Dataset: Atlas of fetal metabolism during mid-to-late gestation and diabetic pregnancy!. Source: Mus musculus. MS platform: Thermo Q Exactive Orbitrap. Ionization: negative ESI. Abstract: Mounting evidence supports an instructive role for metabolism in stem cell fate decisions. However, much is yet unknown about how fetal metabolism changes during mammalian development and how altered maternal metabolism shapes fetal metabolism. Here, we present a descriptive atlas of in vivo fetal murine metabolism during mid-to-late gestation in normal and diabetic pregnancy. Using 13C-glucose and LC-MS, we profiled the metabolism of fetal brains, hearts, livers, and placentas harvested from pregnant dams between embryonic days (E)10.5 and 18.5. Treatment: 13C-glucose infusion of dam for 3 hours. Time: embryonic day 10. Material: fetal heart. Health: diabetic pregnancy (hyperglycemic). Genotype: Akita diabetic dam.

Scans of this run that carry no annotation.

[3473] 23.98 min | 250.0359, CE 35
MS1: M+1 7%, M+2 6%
```
(166.0530, 999)
(79.9560, 35)
```

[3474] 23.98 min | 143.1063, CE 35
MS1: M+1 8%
```
(143.1063, 999)
(133.9320, 45)
(99.0435, 200)
(78.9987, 108)
(75.0866, 42)
```

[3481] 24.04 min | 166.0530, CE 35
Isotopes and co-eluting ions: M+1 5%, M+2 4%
```
(166.0529, 999)
(122.9661, 25)
(80.9637, 27)
(79.9558, 356)
(68.9943, 62)
```

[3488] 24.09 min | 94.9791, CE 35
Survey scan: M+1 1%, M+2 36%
```
(94.9791, 790)
(76.9686, 999)
```

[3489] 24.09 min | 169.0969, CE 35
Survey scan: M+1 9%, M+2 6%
```
(169.0969, 999)
(140.0700, 25)
(135.8236, 22)
(128.1548, 22)
(125.0956, 58)
(82.0284, 38)
(71.0122, 84)
```

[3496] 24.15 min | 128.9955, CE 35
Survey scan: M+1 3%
```
(128.9954, 999)
(125.0577, 27)
(111.0439, 30)
(96.9996, 29)
(85.0644, 32)
(85.0279, 130)
(73.0285, 26)
(68.9943, 652)
(58.9924, 802)
(53.0521, 28)
```

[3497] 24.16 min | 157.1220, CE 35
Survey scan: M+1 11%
```
(157.1219, 999)
(129.0538, 21)
(113.0592, 114)
(90.9695, 42)
(59.0124, 19)
```

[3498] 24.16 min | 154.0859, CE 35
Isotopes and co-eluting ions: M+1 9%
```
(154.0860, 999)
(139.9068, 48)
(97.9006, 51)
(85.1192, 49)
```

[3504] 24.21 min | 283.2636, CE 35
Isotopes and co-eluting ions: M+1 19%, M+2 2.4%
```
(283.2636, 999)
(166.0530, 6)
```

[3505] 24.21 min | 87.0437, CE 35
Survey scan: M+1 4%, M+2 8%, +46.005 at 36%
```
(87.0437, 999)
(83.2835, 26)
(70.6668, 28)
(65.4888, 27)
(63.8114, 24)
(51.2620, 25)
```

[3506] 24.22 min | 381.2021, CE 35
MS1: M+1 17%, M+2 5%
```
(333.3357, 34)
(309.0052, 34)
(237.1237, 999)
(226.0541, 37)
(193.1339, 43)
(169.0967, 44)
(111.0048, 31)
(87.0436, 153)
```

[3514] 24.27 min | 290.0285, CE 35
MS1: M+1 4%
```
(274.6882, 68)
(168.4989, 63)
(166.0531, 999)
(117.5209, 54)
(96.2000, 51)
(79.9559, 73)
(62.6692, 65)
(55.4257, 56)
(51.9033, 44)
```

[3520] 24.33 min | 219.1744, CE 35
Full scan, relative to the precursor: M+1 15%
```
(219.2522, 9)
(219.2093, 14)
(219.1745, 999)
(219.1307, 9)
(219.1135, 14)
(219.0853, 13)
```

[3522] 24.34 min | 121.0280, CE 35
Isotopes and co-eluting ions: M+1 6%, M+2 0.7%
```
(121.0280, 999)
(94.9914, 106)
(93.0333, 145)
(76.9573, 26)
(51.9089, 23)
```

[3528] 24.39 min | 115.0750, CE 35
```
(115.0750, 591)
(74.9957, 36)
(71.0488, 106)
(71.0124, 999)
(68.9943, 119)
(59.0126, 48)
```

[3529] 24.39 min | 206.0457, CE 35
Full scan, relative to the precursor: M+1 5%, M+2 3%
```
(166.0530, 999)
(79.9558, 72)
```

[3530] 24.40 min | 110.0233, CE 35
```
(90.4623, 999)
(61.4955, 889)
```

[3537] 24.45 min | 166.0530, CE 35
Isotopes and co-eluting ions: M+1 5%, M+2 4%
```
(166.0530, 999)
(122.9662, 20)
(80.9637, 28)
(79.9559, 333)
(68.9943, 64)
```

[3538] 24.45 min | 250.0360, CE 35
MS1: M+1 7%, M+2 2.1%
```
(166.0530, 999)
```

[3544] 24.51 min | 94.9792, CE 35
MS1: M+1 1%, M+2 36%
```
(94.9791, 767)
(76.9686, 999)
```

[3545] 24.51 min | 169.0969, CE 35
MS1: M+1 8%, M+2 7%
```
(169.0970, 999)
(125.0954, 68)
(81.9516, 21)
(71.0123, 69)
(66.0337, 31)
```

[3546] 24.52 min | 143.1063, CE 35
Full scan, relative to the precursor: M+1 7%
```
(143.1063, 999)
(99.9239, 39)
(99.0436, 183)
(78.9985, 152)
(73.0280, 34)
(66.0893, 32)
```

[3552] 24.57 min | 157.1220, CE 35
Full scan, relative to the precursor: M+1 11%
```
(157.1221, 999)
(113.0595, 113)
(90.9695, 32)
```

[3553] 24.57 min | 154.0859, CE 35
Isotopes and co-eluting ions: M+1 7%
```
(154.0862, 999)
(115.3286, 43)
(93.3837, 47)
(91.2420, 72)
(85.0029, 60)
(81.9557, 40)
(79.4164, 40)
(69.2968, 37)
(59.3455, 34)
```

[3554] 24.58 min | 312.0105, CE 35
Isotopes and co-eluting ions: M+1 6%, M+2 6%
```
(166.0530, 999)
```

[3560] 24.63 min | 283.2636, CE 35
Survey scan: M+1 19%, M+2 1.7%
```
(283.2635, 999)
(166.0535, 5)
```

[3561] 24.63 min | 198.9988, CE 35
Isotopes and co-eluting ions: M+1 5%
```
(146.9861, 160)
(128.9955, 999)
(68.9943, 221)
(58.9925, 199)
```

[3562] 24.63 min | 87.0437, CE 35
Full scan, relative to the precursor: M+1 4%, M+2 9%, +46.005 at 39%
```
(87.0437, 999)
(82.3187, 30)
(72.4277, 24)
(62.6087, 21)
(58.7297, 25)
(53.6570, 24)
```

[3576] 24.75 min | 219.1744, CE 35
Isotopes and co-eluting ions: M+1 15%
```
(219.2540, 10)
(219.2108, 13)
(219.1745, 999)
(219.1145, 13)
(219.0828, 10)
```

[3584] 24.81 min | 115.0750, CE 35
```
(115.0752, 483)
(72.0158, 42)
(71.0488, 122)
(71.0124, 999)
(68.9942, 122)
```

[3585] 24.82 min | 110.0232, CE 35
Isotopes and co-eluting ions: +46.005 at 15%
```
(88.3786, 999)
(75.2994, 726)
(74.9030, 789)
(67.1589, 783)
(60.0159, 748)
(55.0389, 770)
(51.7672, 750)
(50.3671, 748)
```

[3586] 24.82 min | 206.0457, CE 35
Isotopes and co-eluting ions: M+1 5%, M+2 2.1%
```
(188.9388, 33)
(166.0531, 999)
(79.9558, 74)
```

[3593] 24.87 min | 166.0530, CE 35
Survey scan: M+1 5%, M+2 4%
```
(166.0530, 999)
(122.9661, 21)
(80.9637, 29)
(79.9558, 347)
(68.9943, 65)
```

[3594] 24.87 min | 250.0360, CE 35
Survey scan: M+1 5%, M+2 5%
```
(166.0530, 999)
```

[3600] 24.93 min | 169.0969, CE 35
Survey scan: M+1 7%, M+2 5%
```
(169.0968, 999)
(154.1468, 18)
(140.0695, 28)
(125.0952, 67)
(88.8713, 17)
(82.0281, 20)
(78.0752, 17)
(71.0123, 72)
(68.0127, 21)
(66.0336, 27)
```

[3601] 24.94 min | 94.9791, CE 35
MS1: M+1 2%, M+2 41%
```
(94.9791, 783)
(76.9686, 999)
```

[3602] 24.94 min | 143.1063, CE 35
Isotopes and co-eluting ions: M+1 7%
```
(143.1064, 999)
(115.0383, 46)
(99.0800, 46)
(99.0436, 198)
(96.9948, 42)
(78.9985, 109)
(61.0036, 33)
```

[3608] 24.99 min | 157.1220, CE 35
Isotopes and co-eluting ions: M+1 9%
```
(157.1221, 999)
(144.0907, 24)
(139.0490, 26)
(134.8602, 27)
(113.0593, 154)
(111.0940, 28)
(99.0341, 28)
(90.9698, 44)
```

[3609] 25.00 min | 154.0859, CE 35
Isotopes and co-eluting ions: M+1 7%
```
(154.0861, 999)
(127.0245, 116)
(112.7482, 49)
(104.6972, 49)
(97.6462, 49)
(91.2425, 99)
(71.2575, 45)
(64.5499, 47)
(52.1832, 47)
```

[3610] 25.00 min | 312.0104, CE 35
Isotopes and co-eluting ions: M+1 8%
```
(166.0530, 999)
(79.9561, 64)
```
